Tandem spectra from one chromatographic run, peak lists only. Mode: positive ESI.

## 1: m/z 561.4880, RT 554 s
561.4865/100
282.2789/80
310.3107/77
559.3802/40
124.0875/22
309.3260/15
283.2787/15
327.3362/15
411.2731/12
559.4672/11
121.0999/11
558.4691/11
419.3952/11
87.0424/10

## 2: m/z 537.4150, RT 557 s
282.2815/100
537.4124/27
87.0430/26
203.1292/25
198.9072/24
281.2968/22
327.2004/18
355.0737/18
282.2475/16
299.3074/16
284.1999/14
197.1946/12
499.2646/10
98.9819/10

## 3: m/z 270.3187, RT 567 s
270.3157/100
197.2305/8
124.0877/7
268.2675/7
149.1325/6
137.1350/4

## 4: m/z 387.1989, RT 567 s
387.1976/100
341.1946/27
385.2599/27
385.2271/15
227.0440/12
97.0994/9
147.1195/8
190.9990/8
177.1096/8
352.1479/7
283.1541/7
83.0520/7
339.3412/7
167.0536/6

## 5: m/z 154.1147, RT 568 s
154.1214/100
154.1448/12
153.1345/10
154.0713/7

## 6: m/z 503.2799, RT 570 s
503.2868/100
457.2774/12
501.3907/9
501.3300/8
284.2639/6
115.0754/6
119.0856/5
253.1404/5
490.2065/4
283.1429/4
175.0946/4
501.2932/4
399.2442/4
241.1029/4

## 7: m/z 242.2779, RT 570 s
85.1008/100
200.1939/28
139.0748/13
100.1185/12

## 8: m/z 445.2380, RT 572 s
445.2367/100
443.3368/48
135.0775/12
399.2335/9
400.2514/9
175.1113/7
442.4347/7
149.0375/7
109.0345/6
429.3683/6
443.1422/5
443.2485/5
375.3478/5
443.4328/5

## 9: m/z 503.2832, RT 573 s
503.2813/100
501.3217/13
401.2426/7
457.2724/7
418.3204/7
151.1484/7
500.5016/7
250.2545/6
459.2719/6
193.1935/5
215.0542/5
347.3647/5
225.1044/5
200.0904/5

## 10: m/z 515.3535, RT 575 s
515.3510/100
429.2860/11
274.2527/8
267.1643/7
311.1861/7
139.0789/6
495.8564/6
99.0836/6
98.9823/6
345.1623/5
513.4152/5
512.3591/4
513.3427/4
512.4108/4

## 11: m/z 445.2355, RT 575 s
445.2409/100
443.2976/40
443.3333/30
399.2292/20
159.0780/13
427.3962/12
404.3206/12
125.1351/9
263.1752/9
80.9429/8
341.1871/8
393.3580/7
165.0902/6
252.0803/6

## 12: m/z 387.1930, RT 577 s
385.2532/100
341.1911/45
339.3462/19
319.2260/13
385.3372/13
187.1418/12
284.1554/11
384.3366/11
177.1184/10
212.2007/10
385.1923/10

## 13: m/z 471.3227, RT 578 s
471.3260/100
299.1552/10
468.3574/10
468.4241/10
469.4397/9
430.1657/8
147.1212/7
285.1853/7
352.0598/5
469.3042/5

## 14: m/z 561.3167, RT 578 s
561.3189/100
559.3839/69
310.3068/21
282.2766/18
515.3217/16
558.4653/12
559.5116/9
360.2424/9
558.3623/8
284.2413/8
457.2859/8
179.1794/7
244.1786/7
545.2289/6

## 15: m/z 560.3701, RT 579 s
560.3784/100
124.0882/77
125.0914/62
457.2754/59
282.2806/49
173.1391/30
183.0587/30
85.0472/29
557.5842/28
145.0818/27
420.3300/27
287.0156/26
315.2442/26
558.4565/26

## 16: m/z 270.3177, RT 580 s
190.0877/100
211.1588/96
83.0843/92
183.0643/84
197.1277/80
254.2879/72

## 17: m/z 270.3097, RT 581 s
173.1261/100
184.8933/86
139.1402/51
162.0910/51

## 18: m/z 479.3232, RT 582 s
98.9840/100
479.3293/36
267.1739/22
435.3639/13
227.2050/8
142.9485/8
240.1759/8
458.7904/8
100.9898/7
421.2339/7
477.4064/7
172.9708/7
116.9906/7
436.3716/6

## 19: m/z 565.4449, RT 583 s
565.4496/100
282.2844/40
310.3112/31
563.3732/27
562.3322/20
283.2846/11
309.3275/9
563.3255/9
284.2853/8
563.4945/8
132.1040/7
539.9760/6
327.3405/6
504.3972/6

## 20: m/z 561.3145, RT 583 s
559.3796/100
561.3207/89
559.5236/25
282.2805/21
124.0871/15
227.1949/10
310.3111/9
336.9856/8
551.3553/8
547.5344/7
469.3265/7
558.7916/6
311.3036/6
457.2783/6

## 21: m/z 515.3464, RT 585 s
515.3520/100
275.2794/11
513.3494/10
512.4916/9
283.2764/9
309.1047/8
190.8988/7
161.1252/7
176.9621/6
354.2278/6
395.4131/6
344.1321/6
309.1614/4
497.3297/4

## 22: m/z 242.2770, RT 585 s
85.1008/100
184.2025/15
239.2343/15
199.2246/13
149.1292/12
203.8552/11

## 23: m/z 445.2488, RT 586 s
443.3378/100
443.2980/67
399.2325/42
443.1918/18
263.2548/13
167.0524/12
205.1042/11
293.0783/11
310.1979/11
443.2490/11
283.1507/10
403.1916/10
239.1780/9
341.1905/9

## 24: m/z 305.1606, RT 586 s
303.1444/100
226.1901/35
214.9602/24
250.1330/20

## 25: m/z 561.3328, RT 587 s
559.3772/100
282.2758/40
559.5143/34
515.3188/20
299.3066/18
125.0864/12
124.0835/11
310.3112/10
457.2709/10
230.0670/9
559.2974/8
516.3193/8
98.9864/7
117.0909/6

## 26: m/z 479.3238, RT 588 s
98.9829/100
479.3261/25
166.0901/13
124.9345/13
89.0603/10
133.0881/10
327.3114/7
267.1780/7
476.2915/7
312.1321/6
116.9946/6
420.2462/6
265.1487/6
392.2226/6

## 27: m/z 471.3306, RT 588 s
471.3331/100
163.1197/7
468.3898/7
123.1158/6
171.1380/5
469.1074/5
251.0341/5
176.0490/4
468.2453/4
138.1265/4
469.2299/4
468.5341/4
469.3541/4

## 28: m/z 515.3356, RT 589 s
513.4182/100
470.3208/98
399.2353/79
379.1491/77
284.2669/75
98.9846/73
184.8875/67
344.9940/65
513.3329/65
285.2648/56
309.1068/54
445.2449/54
495.8122/52
504.8071/52

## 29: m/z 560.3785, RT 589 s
560.3825/100
516.3212/74
282.2738/56
558.4473/46
469.3218/41
411.2755/34
188.1502/32
234.1033/29
458.2643/29
125.1297/28
557.6392/28
558.5312/28
131.0851/27
149.0969/27

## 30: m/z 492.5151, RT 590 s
492.5156/100
98.9849/23
327.1867/11
474.5128/11
146.1812/10
490.3451/10
155.0108/10
435.3546/10
116.9968/9
262.8552/8
449.3285/8
111.1152/8
487.8266/8
348.3680/8

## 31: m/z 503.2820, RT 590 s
503.2760/100
501.3485/14
476.5728/8
457.2852/7
399.2355/6
500.5191/6
353.2289/5
458.3110/5
486.7723/5
437.1852/5
313.1786/5
333.1501/5
151.1424/4
460.3673/4

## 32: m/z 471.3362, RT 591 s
295.7285/100
307.1114/100
243.2187/94
430.3788/82
165.0703/73
303.1851/73
115.9597/70
289.2558/70
423.3172/70
469.2404/70
133.0867/61
140.0791/58
469.1957/55
381.0710/52

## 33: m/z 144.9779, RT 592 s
121.9651/100
144.9800/24
131.9590/15
121.9398/4
122.9696/3
123.9632/3

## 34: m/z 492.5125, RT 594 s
492.5132/100
98.9869/9
291.8003/8
490.3672/6
322.3583/6
453.3236/6
140.0699/5
211.2204/4
437.2431/4
435.3657/4
474.5010/4
449.2365/4
489.8145/4
490.4047/4

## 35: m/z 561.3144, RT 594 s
559.3807/100
559.5137/41
515.3203/22
327.3353/19
282.2774/13
310.3181/12
559.2994/12
379.2272/8
124.0882/8
163.1466/7
558.0176/7
181.0977/6
545.4822/6
123.0897/6

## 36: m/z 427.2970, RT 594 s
424.4593/100
425.4517/100
316.6965/86
290.2125/57
87.0444/50
355.3197/41
385.2162/37
151.0790/36
145.9510/32
410.4400/32
425.2317/32

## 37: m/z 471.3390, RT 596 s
471.3344/100
469.4096/9
206.1982/7
468.5641/6
434.0097/6
98.9845/6
295.8196/6
337.8005/6
469.2137/6
179.0146/5
386.9959/5
469.3439/5
217.1215/4
219.1712/4

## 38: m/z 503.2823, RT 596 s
503.2856/100
501.3772/13
457.2740/12
484.3680/7
81.0680/6
460.1206/5
477.3857/5
443.3360/5
478.3797/5
194.1995/4
501.3443/4
222.9704/4
183.0806/4
201.1542/4

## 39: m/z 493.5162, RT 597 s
493.5150/100
98.9833/19
158.9690/14
370.7992/12
439.8473/10
133.0039/10
337.2045/10
491.9440/10
278.2462/9
310.3421/9
290.7993/9
459.8198/8
336.3328/8
450.2663/7

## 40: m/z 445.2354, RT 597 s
443.3279/100
399.2413/78
443.2603/36
107.9637/20
333.2122/20
153.1263/20
177.1096/18
207.1352/18
385.1702/18
103.0123/16
423.1265/16
135.1195/14
337.2111/14
347.3402/14

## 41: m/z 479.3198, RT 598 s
479.3217/100
98.9838/24
124.9364/18
361.1586/11
117.0942/11
430.9346/10
436.3721/10
342.7957/10
312.9887/9
87.0261/8
185.1544/7
477.2101/7
268.1704/7
429.7271/7

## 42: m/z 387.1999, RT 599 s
387.2001/100
385.2548/18
368.2406/9
324.3388/7
341.1963/7
385.2934/7
98.0648/6
369.1777/6
342.2056/5
385.1712/5
385.4390/5
297.3287/3

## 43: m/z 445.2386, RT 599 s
445.2402/100
443.3432/16
399.2375/11
443.2951/10
371.2189/7
335.2345/5
223.1679/4
226.0589/4
107.9665/4
400.2378/4
416.2344/4
350.0930/3
342.4112/3
341.1944/3

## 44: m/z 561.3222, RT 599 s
559.3818/100
561.3259/65
559.4965/14
282.2777/13
551.0203/12
516.3229/10
310.3138/9
515.3119/9
533.5176/6
522.9664/6
515.3459/5
558.4576/5
436.3606/5
479.3408/5

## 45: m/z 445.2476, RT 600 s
445.2415/100
443.3316/39
399.2298/26
443.3000/15
439.2585/12
177.1043/8
331.2036/7
149.1372/6
273.1353/6
274.1570/6
253.2231/5
341.1905/5
428.2962/5
428.3645/5

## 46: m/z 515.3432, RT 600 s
513.3719/100
97.0622/84
512.4948/79
469.2608/66
470.3159/63
472.9965/58
347.3401/47
355.1964/47
387.1676/45
435.3450/42

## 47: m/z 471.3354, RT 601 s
471.3309/100
469.3539/13
450.8392/12
319.0777/10
469.1985/10
469.3059/10
468.3129/8
427.3499/8
265.0305/7
351.1033/6
354.1496/6
468.3627/6
177.1121/6
230.2508/6

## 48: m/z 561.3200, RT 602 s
561.3266/100
559.3815/73
559.5116/24
515.3133/15
309.3202/9
310.3158/7
245.0132/5
457.2547/4
278.2768/4
533.6296/4
345.2804/4
281.2950/4
282.2699/4
475.0609/3

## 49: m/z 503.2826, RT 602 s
503.2831/100
501.3464/17
501.3050/9
132.1027/6
425.8162/6
418.9983/6
501.4202/5
337.1331/5
377.2629/5
434.0156/5
475.2971/5
501.4829/5
411.2405/5
399.2353/4

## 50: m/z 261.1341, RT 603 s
206.1117/100
138.1024/84
122.0931/74

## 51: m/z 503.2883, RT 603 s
503.2823/100
501.3339/14
457.2788/14
220.9499/7
501.7593/7
176.9924/5
198.0804/4
428.2296/4
458.3045/4
319.1043/4
338.1201/4
458.2703/4
500.1792/4
455.9771/3

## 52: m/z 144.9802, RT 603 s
121.9648/100
131.9600/38
144.9812/36
133.9623/3

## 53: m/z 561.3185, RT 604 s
559.3791/100
561.3254/79
559.5072/27
515.3123/8
124.0961/7
558.5146/7
140.0452/6
163.0634/5
271.1456/5
87.0453/5
109.1039/4
310.2918/4
490.4644/4
537.3648/4

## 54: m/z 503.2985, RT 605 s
457.2792/100
399.2395/39
501.3834/33
198.0935/20
437.1842/19
459.2770/19
324.3163/18
501.3326/18
185.0744/17
466.3765/15
475.2791/14
425.0988/13
444.3232/13
254.2452/13

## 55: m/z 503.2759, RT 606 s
457.2793/100
501.3747/73
181.1206/42
334.2206/38
501.3322/33
354.2340/32
457.2157/30
276.8981/26
265.1328/25
399.2316/24
313.1970/23
486.3767/23
335.2164/19
500.3675/19

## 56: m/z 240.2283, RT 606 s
93.0681/100
83.0854/57
111.1162/42
181.1438/34
195.0900/31
193.1167/30

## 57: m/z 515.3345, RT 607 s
98.9835/100
512.5093/59
322.0680/57
468.3596/55
513.2505/40
257.2759/38
329.2484/38
365.1917/38
411.2903/38
513.3911/38
427.2817/36
513.4672/36
308.7901/34
393.2755/34

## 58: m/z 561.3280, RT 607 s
559.3804/100
561.3260/84
559.5234/22
515.3172/15
119.0917/9
559.3127/7
113.0732/7
282.1943/7
559.5915/6
433.0587/6
558.2662/6
443.3865/6
557.5447/6
512.9946/6

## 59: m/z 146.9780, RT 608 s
123.9628/100
146.9801/51
133.9629/27
104.9582/8
91.0531/7

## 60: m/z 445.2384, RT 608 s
445.2422/100
399.2343/45
443.3006/29
443.3321/27
443.2622/7
443.2100/5
305.1298/5
443.4053/5
327.1732/4
287.1602/4

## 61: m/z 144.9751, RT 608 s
121.9659/100
131.9597/17

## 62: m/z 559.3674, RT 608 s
557.3656/100
87.0418/80
556.4113/39
515.3126/38
556.3732/34
89.0533/32
394.6983/32
536.8593/29
208.1808/27
494.0249/27
491.2459/26
203.1384/25
535.6175/25
557.2760/25

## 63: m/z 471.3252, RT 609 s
471.3273/100
469.3389/12
469.4191/11
189.9966/11
463.9513/9
125.0999/6
277.2171/6
407.2537/5
412.3407/5
428.7492/5
452.3311/5

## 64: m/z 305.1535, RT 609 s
305.1556/100
296.2720/13
135.1194/7
103.9876/5

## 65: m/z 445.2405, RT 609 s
445.2381/100
443.3080/27
443.2662/17
399.2291/15
438.9922/10
311.1287/9
219.0885/8
387.2177/8
300.1442/7
341.1909/7
425.0968/6
439.0858/6
109.0984/6
400.2422/5

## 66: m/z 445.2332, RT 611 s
445.2375/100
443.3320/41
443.3055/28
399.2418/17
234.9245/8
443.2704/8
442.3518/8
401.2404/7
358.2034/6
443.1752/6
245.8773/5
403.1350/5
205.1039/5
371.2297/5

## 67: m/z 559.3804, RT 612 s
559.3804/100
515.3223/16
87.0455/15
516.3170/12
557.3608/7
415.2252/7
261.1680/7
145.0952/7
557.4113/6
81.0303/5
203.1240/5
301.2140/5
457.2829/5
126.0603/5

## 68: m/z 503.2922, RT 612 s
501.3405/100
501.3040/90
457.2706/78
501.0309/56
399.2207/54
501.3723/46
161.1316/44
436.9879/36
458.2770/36
462.9901/36
500.3657/36
317.2126/34
448.2939/34
353.2364/32

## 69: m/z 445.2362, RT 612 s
445.2398/100
443.3331/30
443.2945/27
399.2357/16
399.1442/6
341.2133/5
432.1672/5

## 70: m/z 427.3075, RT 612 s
427.3042/100
90.9765/8
256.0774/7
245.2254/6

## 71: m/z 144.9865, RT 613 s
121.9647/100
144.9836/28
131.9608/16
133.9561/4
122.0341/2

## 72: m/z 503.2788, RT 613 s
503.2824/100
501.3776/22
501.2802/13
501.3443/9
120.0894/7
457.2757/7
163.1561/7
422.9478/7
501.5062/6
438.1881/6
458.2766/6
87.0465/5
335.8257/5
482.9819/4

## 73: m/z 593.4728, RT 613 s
593.4724/100
312.3239/12
591.3409/11
87.0431/10
591.3785/10
590.4247/9
590.3728/9
138.0888/7
341.0002/6
541.4565/6
591.4879/6
449.4512/6
190.9605/5
339.0830/5

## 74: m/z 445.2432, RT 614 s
445.2387/100
443.3328/43
399.2356/12
443.2916/8
400.2464/5
299.1417/5
442.3516/5
211.0599/4
346.3444/3

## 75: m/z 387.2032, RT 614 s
387.1997/100
385.2538/24
385.2895/10
216.9149/6
346.9519/5
343.1974/4
340.0011/4
384.9432/4
183.0509/3

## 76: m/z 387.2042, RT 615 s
385.2559/100
385.3013/62
341.2014/59
109.0394/41
368.3799/39
283.1490/30
342.1302/23

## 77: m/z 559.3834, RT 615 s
559.3829/100
515.3143/10
87.0419/8
557.3665/6
556.3727/6
557.3239/5
432.0872/4
484.4940/4
556.4220/4
467.3664/4
557.4783/4
222.9750/4
512.3399/4
284.2882/3

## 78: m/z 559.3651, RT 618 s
515.3273/100
516.3168/38
177.1620/32
175.1267/31
122.0943/28
515.9548/27
264.1628/25
141.0108/24
469.3067/24
557.1611/23
557.3601/23
363.1054/21
291.2018/20
436.9695/19

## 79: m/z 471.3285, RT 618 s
471.3300/100
468.3593/11
468.4193/10
469.3677/10
387.3489/9
427.2630/8
423.2101/8
87.0436/7
274.2499/6
411.0013/6
468.3275/5
469.3039/5
425.3194/5

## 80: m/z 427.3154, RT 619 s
256.2752/100
101.0553/57
270.3395/47
379.2622/47
237.0647/45
363.2072/45
425.2072/43
425.4758/41
359.2359/39
90.9761/37
208.9802/37
353.1277/33

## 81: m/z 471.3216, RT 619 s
469.4187/100
428.2866/98
468.4143/95
409.2186/74
283.1951/65
469.7696/65
133.0824/63
233.7977/56
427.2339/56
468.2412/53
314.2786/47
469.2827/47

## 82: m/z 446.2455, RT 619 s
446.2412/100
399.2383/43
378.9838/26
444.3478/24
131.0108/22
399.1582/19
389.7113/18
391.1958/18
400.2346/13
444.3017/13
399.2114/12

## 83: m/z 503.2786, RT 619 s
503.2823/100
458.2893/18
457.2780/16
501.3645/15
399.2360/14
88.0461/7
465.0118/7
255.2265/6
418.9991/6
501.5005/6
198.0142/5
351.2185/5
169.0780/5
208.2041/5

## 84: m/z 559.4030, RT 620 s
515.3298/100
245.9377/98
479.3717/82
227.1953/73
457.2716/73
189.1683/67
556.3639/67
557.3952/67
486.3478/62
399.2508/58
428.9998/58
393.9151/53
372.2472/49
137.1333/47

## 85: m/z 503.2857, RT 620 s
503.2825/100
457.2796/10
501.3618/7
191.1005/5
399.2247/4
147.1164/4
458.2666/4
501.2948/4
357.1900/3
397.2401/3
156.9894/3
473.1956/3
276.8111/3

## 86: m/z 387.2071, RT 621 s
385.2625/100
341.1904/43
385.3020/43
326.3572/22
80.9466/21
343.1888/20
281.0534/18
385.1823/15
252.2134/14
385.2131/13

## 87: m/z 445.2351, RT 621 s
445.2411/100
443.2943/23
399.2345/13
443.2528/7
276.9618/6
400.2517/6
93.0676/5
85.0992/5
273.1383/5
442.3304/4
232.0394/3

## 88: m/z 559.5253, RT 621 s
515.3150/100
557.3860/64
377.2557/63
557.3438/61
426.9593/57
162.9957/38
321.2157/38
454.9875/38
522.9464/36
295.1568/35
557.4311/33
222.9773/32
501.2904/32
124.9369/26

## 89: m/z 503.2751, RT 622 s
503.2812/100
501.3353/15
501.3840/14
399.2392/11
501.4810/11
501.2583/8
475.2939/7
177.1098/7
474.4880/6
499.5932/5
501.4211/5
331.2131/5
457.2884/5
401.2226/4

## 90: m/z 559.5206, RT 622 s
559.5210/100
557.3623/23
515.3132/12
226.1200/9
206.1373/8
193.1567/8
311.2861/8
457.2848/8
291.2169/7
556.4158/7
501.5344/6
469.2779/6
123.9389/6
239.1520/6

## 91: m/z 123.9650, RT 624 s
124.0859/100
123.9657/24
123.0872/10
124.0329/6

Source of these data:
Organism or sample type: Homo sapiens
MS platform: maXis
Preparation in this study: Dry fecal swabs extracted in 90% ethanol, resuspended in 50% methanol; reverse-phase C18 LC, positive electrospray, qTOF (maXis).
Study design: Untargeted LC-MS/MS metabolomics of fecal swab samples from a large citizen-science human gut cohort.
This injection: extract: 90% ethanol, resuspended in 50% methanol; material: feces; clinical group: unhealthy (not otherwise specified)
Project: AmericanGut3K dataset
Tags: Fecal
